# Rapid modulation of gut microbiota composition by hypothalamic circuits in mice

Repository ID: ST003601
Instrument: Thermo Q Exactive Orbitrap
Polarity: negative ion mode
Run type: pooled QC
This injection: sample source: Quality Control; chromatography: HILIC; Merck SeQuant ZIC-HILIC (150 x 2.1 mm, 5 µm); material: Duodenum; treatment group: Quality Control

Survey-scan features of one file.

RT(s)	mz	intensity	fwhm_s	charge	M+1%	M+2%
845	189.932	1.2e5	48	-	-	-
845	172.959	1.1e5	52	-	-	-
845	181.948	1.0e5	52	-	-	-
845	159.973	1.0e5	39	-	-	-
845	236.954	5.2e4	45	-	-	-
845	211.914	4.0e4	39	-	-	-
845	249.935	3.9e4	19	-	-	-
845	186.935	3.4e4	42	-	-	-
845	275.906	2.9e4	39	-	-	-
845	666.164	2.7e4	16	-	-	-
848	209.067	4.9e5	13	-	-	-
848	130.088	3.0e5	26	-	-	-
848	148.045	3.0e5	26	-	-	-
848	155.047	1.1e5	87	-	-	-
848	114.057	9.8e4	19	-	-	-
848	197.964	9.0e4	55	-	-	-
848	217.992	8.5e4	42	-	-	-
848	121.945	8.4e4	55	-	-	-
848	203.937	7.4e4	71	-	-	-
848	239.078	7.3e4	42	-	-	-
848	232.945	7.2e4	42	-	-	-
848	126.021	6.5e4	354	-	-	-
848	210.932	6.4e4	45	-	-	-
848	116.073	4.1e4	32	-	-	-
848	125.001	4.0e4	51	-	-	-
848	134.051	3.4e4	55	-	-	-
848	141.032	3.3e4	61	-	-	-
852	90.999	2.7e5	38	-	-	-
852	218.079	2.2e5	13	-	-	-
852	180.974	1.9e5	58	-	-	-
852	154.059	7.8e4	19	-	-	-
852	135.972	6.7e4	55	-	-	-
852	237.950	6.1e4	45	-	-	-
852	241.899	6.0e4	26	-	-	-
852	118.905	4.6e4	55	-	-	-
852	188.934	4.0e4	84	-	-	-
852	62.985	4.0e4	48	-	-	-
852	146.984	4.0e4	32	-	-	-
852	119.056	3.8e4	22	-	-	-
852	78.959	3.2e4	32	-	-	-
852	144.993	3.1e4	77	-	-	-
855	91.010	1.6e5	16	-	-	-
855	565.048	5.8e4	16	-	-	-
855	165.076	2.4e4	22	-	-	-
858	90.982	3.7e5	19	-	-	-
858	174.003	1.4e5	48	-	-	-
858	112.939	1.2e5	19	-	-	-
858	96.010	5.8e4	52	-	-	-
858	221.903	4.8e4	55	-	-	-
861	128.961	2.9e5	90	-	-	-
861	164.837	1.7e5	29	-	-	-
861	254.015	1.2e5	48	-	-	-
861	162.941	5.1e4	42	-	-	-
861	88.005	4.6e4	35	-	-	-
861	137.047	3.9e4	74	-	-	-
861	153.032	3.8e4	13	-	-	-
861	152.997	3.5e4	45	-	-	-
861	238.932	3.0e4	22	-	-	-
865	160.843	5.7e5	42	-	-	-
865	162.840	5.1e5	42	-	-	-
865	189.859	4.9e5	42	-	-	-
865	86.000	3.1e5	64	-	-	-
865	119.948	2.4e5	55	-	-	-
865	267.146	1.3e5	16	-	-	-
865	182.998	1.1e5	68	-	-	-
865	229.006	8.4e4	52	-	-	-
865	258.916	8.1e4	52	-	-	-
865	207.919	5.9e4	39	-	-	-
865	158.848	5.6e4	39	-	-	-
865	180.901	4.8e4	58	-	-	-
865	107.995	4.6e4	58	-	-	-
865	267.953	3.9e4	58	-	-	-
865	172.869	2.5e4	39	-	-	-
868	214.881	2.3e5	42	-	-	-
868	216.878	6.9e4	42	-	-	-
868	191.856	6.8e4	39	-	-	-
868	181.939	6.4e4	16	-	-	-
868	161.877	5.0e4	13	-	-	-
868	141.032	4.0e4	23	-	-	-
871	91.991	5.3e4	32	-	-	-
871	127.053	3.7e4	22	-	-	-
871	115.016	2.8e4	32	-	-	-
874	364.039	7.5e4	26	-	-	-
874	82.947	3.6e4	68	-	-	-
874	90.911	3.3e4	16	-	-	-
874	183.056	2.6e4	64	-	-	-
877	218.036	1.6e5	26	-	-	-
877	428.121	8.9e4	19	-	-	-
877	103.005	8.9e4	26	-	-	-
877	92.035	5.8e4	109	-	-	-
877	507.118	4.2e4	19	-	-	-
877	78.958	3.7e4	19	-	-	-
877	272.090	3.3e4	23	-	-	-
881	411.130	4.5e5	16	1	11	-
881	274.069	1.1e5	16	-	-	-
881	122.987	1.1e5	19	-	-	-
881	479.118	9.3e4	19	-	-	-
881	317.010	6.8e4	19	-	-	-
881	310.932	5.1e4	19	-	-	-
881	229.062	3.4e4	16	-	-	-
